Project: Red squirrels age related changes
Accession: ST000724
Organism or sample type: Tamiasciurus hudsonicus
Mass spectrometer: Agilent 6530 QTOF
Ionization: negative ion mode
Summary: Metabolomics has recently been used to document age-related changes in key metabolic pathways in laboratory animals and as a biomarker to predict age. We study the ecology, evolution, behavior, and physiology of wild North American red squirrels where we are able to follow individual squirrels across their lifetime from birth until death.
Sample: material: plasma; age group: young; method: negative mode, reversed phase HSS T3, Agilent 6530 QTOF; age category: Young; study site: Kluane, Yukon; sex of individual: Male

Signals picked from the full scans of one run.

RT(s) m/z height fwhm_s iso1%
1471 860.523 1.8e3 5 -
1472 362.946 1.8e3 5 -
1472 353.343 3.0e3 4 -
1472 988.552 1.5e3 3 70
1472 910.536 1.4e3 3 52
1472 119.908 1.3e3 11 -
1473 832.516 2.9e3 3 -
1473 147.927 1.6e3 12 -
1474 790.558 5.5e3 5 47
1474 776.529 1.8e3 4 51
1474 129.936 6.3e3 33 -
1477 958.534 1.4e3 8 -
1478 964.548 2.2e3 6 51
1478 967.004 2.0e3 52 -
1478 914.522 1.9e3 5 -
1478 865.585 1.8e3 6 -
1479 865.574 1.5e3 9 -
1479 242.943 1.2e3 24 -
1480 609.528 6.3e3 4 30
1480 526.275 4.2e3 3 46
1480 473.400 3.1e3 4 35
1481 843.574 6.0e3 6 -
1481 738.512 5.0e3 6 51
1481 808.519 5.0e3 3 52
1481 421.227 4.3e3 6 28
1481 598.496 4.1e3 3 43
1481 519.409 1.4e3 5 -
1481 890.451 1.3e3 4 46
1481 734.513 6.9e3 4 49
1481 146.925 6.7e3 5 -
1481 920.563 4.0e3 6 53
1481 789.554 3.8e3 3 -
1481 657.473 3.6e3 3 45
1481 102.935 3.4e3 7 -
1481 864.573 3.3e3 7 -
1481 736.524 3.3e3 4 44
1481 148.931 3.0e3 4 -
1481 798.603 3.0e3 4 72
1481 750.541 2.8e3 6 -
1481 788.537 2.7e3 5 -
1481 351.251 2.7e3 4 -
1481 323.220 2.6e3 5 26
1481 194.923 2.6e3 5 -
1481 337.206 2.6e3 4 -
1481 835.561 2.2e3 3 -
1481 800.557 2.1e3 5 77
1481 850.565 1.8e3 5 -
1481 391.289 1.7e3 9 32
1481 745.556 1.7e3 6 -
1481 431.192 1.6e3 5 -
1481 782.565 1.6e3 3 -
1481 403.165 1.5e3 4 -
1481 530.274 1.4e3 6 -
1481 279.233 1.4e3 4 -
1481 647.450 1.2e3 4 41
1482 857.522 7.5e3 5 57
1482 792.543 6.5e3 6 43
1482 486.277 6.4e3 4 41
1482 192.929 5.5e3 5 -
1482 844.556 5.0e3 3 -
1482 255.232 3.8e3 3 -
1482 110.976 3.8e3 5 -
1482 912.459 3.6e3 3 50
1482 283.264 3.5e3 4 -
1482 714.508 3.3e3 5 -
1482 845.548 3.2e3 5 -
1482 755.546 2.8e3 6 -
1482 194.925 2.5e3 5 -
1482 190.928 2.3e3 6 -
1482 715.542 2.2e3 4 66
1482 477.306 2.1e3 5 -
1482 730.539 2.0e3 4 38
1482 507.273 1.7e3 5 -
1482 763.537 1.6e3 3 -
1482 571.292 1.6e3 5 -
1482 890.589 1.5e3 4 -
1482 757.563 1.4e3 4 -
1482 621.304 1.4e3 5 42
1482 478.300 1.3e3 5 -
1482 339.200 4.1e3 7 22
1482 179.056 3.6e3 5 -
1482 821.549 3.6e3 11 40
1482 756.549 2.4e3 3 -
1482 225.061 2.0e3 6 -
1482 377.271 1.7e3 7 -
1482 293.179 1.6e3 6 -
1482 433.209 1.6e3 3 -
1482 705.549 1.3e3 7 -
1482 484.275 1.3e3 4 -
1482 480.308 1.3e3 5 41
1482 518.290 1.2e3 6 -
1483 483.274 4.8e3 5 24
1483 562.295 4.2e3 5 36
1483 870.447 4.1e3 3 53
1483 760.529 4.0e3 4 63
1483 744.551 3.9e3 6 -
1483 307.194 2.1e3 7 -
1483 751.539 1.9e3 6 -
1483 771.538 1.9e3 5 -
1483 916.619 1.9e3 5 -
